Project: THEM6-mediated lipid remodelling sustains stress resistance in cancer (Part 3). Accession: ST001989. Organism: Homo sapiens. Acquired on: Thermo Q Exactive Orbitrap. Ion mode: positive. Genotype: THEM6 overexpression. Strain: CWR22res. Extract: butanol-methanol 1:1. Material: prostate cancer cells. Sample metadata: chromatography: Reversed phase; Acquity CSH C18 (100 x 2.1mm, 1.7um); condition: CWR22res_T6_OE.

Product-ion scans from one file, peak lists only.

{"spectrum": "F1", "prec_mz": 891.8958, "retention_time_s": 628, "mz_array": [145.1018, 253.9423, 341.3518, 443.2950, 605.5959, 891.8856], "intensity_array": [149, 166, 1000, 205, 846, 655]}

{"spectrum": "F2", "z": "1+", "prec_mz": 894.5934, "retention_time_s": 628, "mz_array": [76.9900, 124.8781, 230.2731, 284.0024, 390.1990, 737.5455, 796.6133], "intensity_array": [336, 365, 381, 388, 440, 748, 1000]}

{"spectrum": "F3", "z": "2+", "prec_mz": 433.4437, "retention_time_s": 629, "mz_array": [62.4783, 71.0855, 74.0599, 79.5649, 85.1011, 95.0851, 142.7237, 184.6495, 187.8844, 192.7007, 210.9731, 268.2984, 283.8033, 296.8100, 305.8159, 312.2879, 313.2917, 314.3283, 319.5272, 341.3513, 342.3566, 345.0408, 424.4377, 424.9352, 425.4271, 428.3906, 433.4424, 554.5978], "intensity_array": [14, 19, 21, 14, 19, 22, 14, 14, 14, 17, 14, 103, 23, 57, 16, 121, 15, 67, 14, 110, 16, 15, 42, 68, 21, 14, 1000, 21]}

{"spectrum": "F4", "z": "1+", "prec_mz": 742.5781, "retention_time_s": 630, "mz_array": [64.9437, 113.8800, 148.9037, 225.2488, 351.2885, 365.3019, 614.0915], "intensity_array": [195, 199, 200, 197, 1000, 283, 264]}

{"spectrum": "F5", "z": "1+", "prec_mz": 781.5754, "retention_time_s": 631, "mz_array": [84.1170, 100.0211, 434.5273, 552.9200, 781.5775], "intensity_array": [92, 101, 91, 106, 1000]}

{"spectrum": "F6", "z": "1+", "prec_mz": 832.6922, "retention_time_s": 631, "mz_array": [171.1360, 184.0732, 415.0529, 524.3794, 592.2044, 647.5932, 664.5061], "intensity_array": [153, 1000, 136, 143, 143, 459, 163]}

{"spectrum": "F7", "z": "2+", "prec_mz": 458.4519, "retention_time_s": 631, "mz_array": [66.7675, 67.5700, 71.0147, 94.1412, 112.9178, 164.9295, 208.0767, 229.1143, 262.9059, 268.2999, 296.8096, 341.3515, 349.3829, 374.3076, 449.4453, 458.4490, 477.1255, 484.7939, 542.0554, 630.9797, 799.2979], "intensity_array": [92, 108, 104, 101, 106, 278, 130, 132, 1000, 197, 198, 377, 129, 130, 150, 711, 147, 139, 139, 153, 155]}

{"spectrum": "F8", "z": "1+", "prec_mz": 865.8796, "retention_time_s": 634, "mz_array": [159.9550, 341.3515, 445.7364, 579.5804, 651.1738, 865.8688], "intensity_array": [138, 1000, 165, 755, 181, 653]}

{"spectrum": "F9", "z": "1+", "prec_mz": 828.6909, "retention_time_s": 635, "mz_array": [179.9304, 184.0726, 212.8681, 240.9245, 240.9508, 247.2388, 338.9001, 339.2875, 392.2925, 417.0243, 483.3946, 648.6292, 666.6361, 720.2613], "intensity_array": [83, 1000, 94, 184, 83, 79, 150, 686, 141, 82, 96, 491, 253, 120]}

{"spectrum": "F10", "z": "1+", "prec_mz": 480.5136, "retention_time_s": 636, "mz_array": [50.0697, 152.0672, 167.1077, 209.1364, 266.9047, 284.8876, 382.8648, 402.7115, 477.2292, 480.5125], "intensity_array": [40, 48, 64, 56, 56, 66, 59, 53, 56, 1000]}

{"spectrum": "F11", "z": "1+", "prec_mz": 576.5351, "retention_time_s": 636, "mz_array": [83.0359, 99.0242, 154.8593, 567.0641], "intensity_array": [821, 640, 754, 1000]}

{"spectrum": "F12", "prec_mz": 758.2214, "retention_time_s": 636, "mz_array": [68.9917, 73.0466, 91.0570, 149.0444, 167.0555, 184.0737, 221.0843, 225.0426, 239.0943, 281.0495, 299.0606, 315.0331, 355.0680, 359.0273, 415.0343, 429.0883, 503.1063, 591.8244], "intensity_array": [42, 76, 74, 80, 162, 63, 90, 97, 239, 205, 1000, 61, 311, 427, 288, 318, 273, 51]}

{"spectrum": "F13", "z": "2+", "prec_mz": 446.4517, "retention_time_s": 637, "mz_array": [69.0699, 74.0599, 83.0854, 95.0853, 97.1010, 109.1009, 111.6111, 135.1164, 192.7009, 268.2989, 269.3030, 283.8020, 287.3045, 296.8094, 297.3088, 305.8166, 314.3283, 314.8285, 338.3042, 339.3079, 341.3511, 342.3548, 437.4454, 437.9398, 438.4361, 446.4505, 554.5972, 627.6497], "intensity_array": [13, 14, 15, 10, 10, 9, 14, 10, 13, 110, 12, 15, 20, 48, 12, 9, 76, 24, 131, 18, 130, 17, 69, 55, 23, 1000, 20, 10]}

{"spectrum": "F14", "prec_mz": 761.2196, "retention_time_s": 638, "mz_array": [73.0466, 149.0444, 167.0553, 184.0728, 185.0760, 225.0421, 239.0942, 240.0965, 299.0601, 300.0608, 301.0580, 302.0598, 355.0689, 356.0698, 357.0657, 358.0681, 359.0267, 360.0267, 361.0273, 362.0255, 417.0309, 418.0320, 430.0873, 431.0828, 432.0861, 505.1021, 506.1030, 620.5680], "intensity_array": [107, 134, 177, 1000, 108, 111, 173, 113, 593, 571, 440, 205, 129, 217, 134, 148, 136, 175, 218, 126, 122, 139, 165, 173, 173, 138, 182, 410]}

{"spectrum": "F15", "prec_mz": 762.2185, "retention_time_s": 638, "mz_array": [184.0729], "intensity_array": [1000]}

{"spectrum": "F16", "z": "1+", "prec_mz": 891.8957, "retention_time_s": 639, "mz_array": [268.2979, 338.3040, 341.3514, 605.5966, 888.2906, 891.8914], "intensity_array": [47, 73, 1000, 821, 42, 452]}

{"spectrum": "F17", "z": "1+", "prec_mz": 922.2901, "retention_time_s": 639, "mz_array": [97.9098, 100.8783, 121.8346, 355.0690, 371.1002, 529.5484, 613.4429, 730.0389], "intensity_array": [737, 661, 680, 873, 876, 717, 868, 1000]}

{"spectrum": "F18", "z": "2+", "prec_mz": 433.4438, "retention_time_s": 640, "mz_array": [66.3986, 71.0855, 73.2648, 74.0603, 83.8490, 85.1011, 95.0853, 107.9234, 127.0488, 214.2388, 268.2988, 269.3026, 296.8098, 305.8168, 311.8206, 312.2892, 314.3280, 341.3517, 342.3545, 402.9194, 424.4368, 424.9308, 425.4307, 433.4426, 627.6491, 660.0475, 712.5047, 733.1282], "intensity_array": [10, 34, 12, 20, 12, 27, 14, 13, 13, 12, 110, 16, 66, 22, 14, 142, 76, 114, 21, 17, 47, 67, 24, 1000, 15, 14, 20, 16]}

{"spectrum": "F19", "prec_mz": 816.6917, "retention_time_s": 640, "mz_array": [184.0729, 185.0764], "intensity_array": [1000, 53]}

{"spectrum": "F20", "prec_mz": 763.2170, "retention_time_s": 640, "mz_array": [184.0728, 185.0764], "intensity_array": [1000, 110]}

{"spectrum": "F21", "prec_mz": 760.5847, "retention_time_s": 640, "mz_array": [73.0462, 91.0570, 149.0444, 167.0548, 184.0728, 221.0834, 225.0419, 239.0940, 240.0957, 241.0918, 281.0509, 299.0607, 300.0615, 301.0587, 355.0679, 356.0692, 357.0678, 359.0261, 360.0289, 361.0252, 415.0348, 416.0381, 417.0336, 429.0875, 430.0900, 431.0852, 505.1051, 619.5629], "intensity_array": [110, 87, 142, 149, 1000, 78, 147, 232, 85, 96, 117, 855, 372, 447, 216, 128, 159, 295, 166, 281, 99, 121, 215, 118, 136, 257, 221, 243]}

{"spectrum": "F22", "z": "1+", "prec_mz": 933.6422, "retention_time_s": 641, "mz_array": [86.0966, 107.0313, 179.1650, 504.3029, 652.5977, 776.5860, 835.6555], "intensity_array": [210, 208, 234, 274, 409, 1000, 760]}

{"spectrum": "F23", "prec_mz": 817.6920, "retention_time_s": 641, "mz_array": [184.0728, 185.0763], "intensity_array": [1000, 138]}

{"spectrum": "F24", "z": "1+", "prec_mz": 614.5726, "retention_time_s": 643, "mz_array": [57.4722, 65.8880, 71.1693, 72.4907, 91.2940, 118.4653, 173.7767, 191.3465, 226.7211], "intensity_array": [849, 780, 769, 697, 853, 831, 867, 1000, 836]}

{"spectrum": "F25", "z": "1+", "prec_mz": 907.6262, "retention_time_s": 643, "mz_array": [101.0857, 120.0172, 252.2446, 319.9856, 366.9814, 626.5792, 750.5660, 782.9717, 809.6406], "intensity_array": [275, 330, 341, 356, 335, 506, 1000, 338, 537]}

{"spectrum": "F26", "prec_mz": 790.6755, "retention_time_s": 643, "mz_array": [184.0728], "intensity_array": [1000]}

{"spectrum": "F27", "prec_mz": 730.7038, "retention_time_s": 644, "mz_array": [81.0697, 95.0852, 121.1014, 135.1163, 307.2984, 339.2880, 341.3496, 367.3183, 392.2921, 446.4498, 446.9510, 589.5522], "intensity_array": [42, 40, 40, 52, 76, 1000, 49, 49, 211, 715, 217, 73]}

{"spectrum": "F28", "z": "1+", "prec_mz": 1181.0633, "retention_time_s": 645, "mz_array": [313.2726, 339.2880, 352.0625, 433.3232, 485.7065, 551.4984, 577.5171, 791.0063, 836.5638, 904.7989], "intensity_array": [1000, 441, 43, 46, 46, 232, 496, 63, 41, 50]}

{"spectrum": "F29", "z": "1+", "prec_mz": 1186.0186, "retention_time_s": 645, "mz_array": [460.2810, 591.4927, 617.5099, 657.9130, 1043.9359], "intensity_array": [44, 356, 1000, 49, 54]}

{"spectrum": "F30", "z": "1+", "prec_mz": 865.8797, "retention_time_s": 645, "mz_array": [63.0209, 149.8730, 341.3518, 442.9724, 509.1158, 579.5807, 865.8785], "intensity_array": [104, 126, 1000, 111, 144, 891, 548]}

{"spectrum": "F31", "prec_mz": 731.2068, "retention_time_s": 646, "mz_array": [72.9097, 78.0136, 268.2983, 339.2896, 340.2918, 341.3500, 343.9379, 392.2894, 393.2937, 433.9451, 446.4503, 446.9523, 447.4528, 524.8020, 542.0748, 630.9653], "intensity_array": [78, 68, 158, 536, 576, 87, 72, 113, 159, 170, 676, 1000, 131, 80, 87, 87]}

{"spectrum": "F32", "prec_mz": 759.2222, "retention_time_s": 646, "mz_array": [107.9874, 299.0604, 300.0611, 306.3734, 430.0916, 463.7744, 670.3120, 754.4098], "intensity_array": [316, 786, 1000, 372, 405, 377, 413, 374]}

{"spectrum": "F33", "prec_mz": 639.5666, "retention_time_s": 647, "mz_array": [59.8982, 339.2900, 340.2921, 604.5324], "intensity_array": [257, 841, 954, 1000]}

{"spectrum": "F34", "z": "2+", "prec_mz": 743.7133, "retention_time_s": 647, "mz_array": [446.4507, 446.9526, 1363.4342], "intensity_array": [1000, 298, 43]}

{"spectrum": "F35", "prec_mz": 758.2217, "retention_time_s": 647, "mz_array": [69.8818, 184.0730, 239.0942, 281.0491, 299.0608, 355.0681, 359.0267, 415.0338, 429.0871, 503.1081], "intensity_array": [121, 264, 355, 191, 1000, 301, 514, 405, 411, 261]}

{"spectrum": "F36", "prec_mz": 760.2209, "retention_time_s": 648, "mz_array": [184.0727, 299.0594, 301.0599, 619.5655, 664.1035], "intensity_array": [1000, 63, 52, 60, 42]}

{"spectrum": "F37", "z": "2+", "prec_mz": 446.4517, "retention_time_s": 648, "mz_array": [69.0698, 74.0600, 83.0850, 91.2945, 95.0854, 97.1008, 109.1010, 111.6111, 135.1167, 268.2990, 269.3021, 283.8015, 287.3052, 296.8091, 297.3118, 305.8158, 314.3280, 314.8296, 338.3039, 339.3079, 341.3515, 342.3550, 437.4445, 437.9417, 438.4406, 446.4504, 554.5947, 627.6489], "intensity_array": [13, 18, 10, 8, 15, 9, 13, 10, 9, 106, 14, 14, 19, 45, 13, 19, 64, 23, 132, 19, 124, 19, 70, 74, 21, 1000, 24, 9]}

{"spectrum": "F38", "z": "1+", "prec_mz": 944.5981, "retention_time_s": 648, "mz_array": [102.9080, 140.0981, 168.8374, 307.7573, 469.1758, 574.4093, 661.6103, 682.1021, 754.2218, 798.6623], "intensity_array": [98, 90, 102, 108, 115, 121, 1000, 128, 121, 117]}

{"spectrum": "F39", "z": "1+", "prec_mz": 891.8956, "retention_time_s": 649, "mz_array": [64.0636, 190.0381, 338.3028, 341.3514, 389.1613, 461.0336, 466.1474, 605.5944, 718.5837, 891.8978], "intensity_array": [44, 51, 78, 1000, 65, 61, 63, 850, 62, 466]}

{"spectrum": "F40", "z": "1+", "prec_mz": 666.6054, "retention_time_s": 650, "mz_array": [165.8221, 326.2224, 333.9033, 441.1221, 561.7504, 583.1945], "intensity_array": [705, 986, 1000, 950, 920, 917]}

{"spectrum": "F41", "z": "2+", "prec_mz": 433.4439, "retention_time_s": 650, "mz_array": [65.2490, 66.9203, 70.2316, 71.0856, 76.7874, 85.1012, 91.2929, 99.0854, 110.3071, 148.1853, 162.9192, 219.3062, 268.2989, 284.5485, 312.2871, 314.3270, 314.8302, 341.3524, 398.4419, 424.4359, 424.9356, 425.4304, 433.4429, 547.6008], "intensity_array": [19, 21, 18, 34, 20, 23, 36, 23, 27, 23, 25, 22, 101, 24, 123, 110, 44, 115, 28, 67, 66, 26, 1000, 28]}

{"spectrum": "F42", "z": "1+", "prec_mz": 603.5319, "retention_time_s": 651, "mz_array": [56.0623, 80.0920, 199.2454, 345.1877, 361.9435, 479.9390, 525.1248, 603.5256], "intensity_array": [986, 691, 767, 845, 879, 788, 927, 1000]}

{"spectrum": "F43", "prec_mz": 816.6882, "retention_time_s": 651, "mz_array": [184.0728], "intensity_array": [1000]}

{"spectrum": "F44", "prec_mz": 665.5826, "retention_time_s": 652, "mz_array": [93.0034, 96.0424, 206.1184, 219.1898, 355.1188], "intensity_array": [857, 809, 875, 816, 1000]}

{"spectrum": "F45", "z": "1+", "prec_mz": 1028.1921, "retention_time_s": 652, "mz_array": [96.0409, 160.9225, 431.5025, 469.7898, 820.4115, 997.4064], "intensity_array": [745, 781, 850, 856, 982, 1000]}

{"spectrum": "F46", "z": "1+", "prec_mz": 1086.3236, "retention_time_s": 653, "mz_array": [154.1531, 163.9731, 251.7793, 253.3165, 299.0619, 355.0680, 359.0245, 465.8874, 491.0274, 506.2980, 1061.4253], "intensity_array": [322, 339, 344, 351, 352, 1000, 318, 343, 413, 382, 429]}

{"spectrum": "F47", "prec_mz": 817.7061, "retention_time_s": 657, "mz_array": [184.0728, 185.0772], "intensity_array": [1000, 138]}

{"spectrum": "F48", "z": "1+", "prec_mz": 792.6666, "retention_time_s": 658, "mz_array": [100.8591, 184.0730, 216.1522, 264.2671, 322.0271, 333.2120, 617.7743, 740.5410], "intensity_array": [493, 1000, 539, 725, 649, 574, 669, 622]}

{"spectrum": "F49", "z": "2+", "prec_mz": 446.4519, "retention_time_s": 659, "mz_array": [74.0600, 81.0698, 83.0854, 91.2937, 95.0852, 121.1005, 266.2825, 268.2986, 269.3031, 283.8017, 287.3046, 296.8100, 297.3112, 305.8154, 314.3284, 314.8256, 338.3037, 339.3083, 341.3514, 342.3538, 415.9240, 437.4438, 437.9410, 438.4378, 446.4504, 554.5957, 555.5928, 627.6516], "intensity_array": [14, 11, 9, 10, 19, 13, 9, 120, 11, 13, 10, 40, 26, 18, 65, 14, 139, 21, 130, 14, 19, 76, 82, 23, 1000, 28, 10, 10]}

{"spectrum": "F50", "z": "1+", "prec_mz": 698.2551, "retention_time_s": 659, "mz_array": [187.7917, 225.0417, 239.0939, 269.1110, 295.1011, 369.1208], "intensity_array": [455, 679, 891, 537, 813, 1000]}

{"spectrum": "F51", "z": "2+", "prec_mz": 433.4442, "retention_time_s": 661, "mz_array": [91.2928, 102.1797, 115.4111, 118.3977, 126.5635, 142.7679, 193.0325, 232.9163, 268.2982, 285.9371, 312.2880, 314.3263, 341.3538, 433.4427], "intensity_array": [83, 66, 76, 65, 71, 79, 76, 76, 153, 72, 136, 117, 149, 1000]}
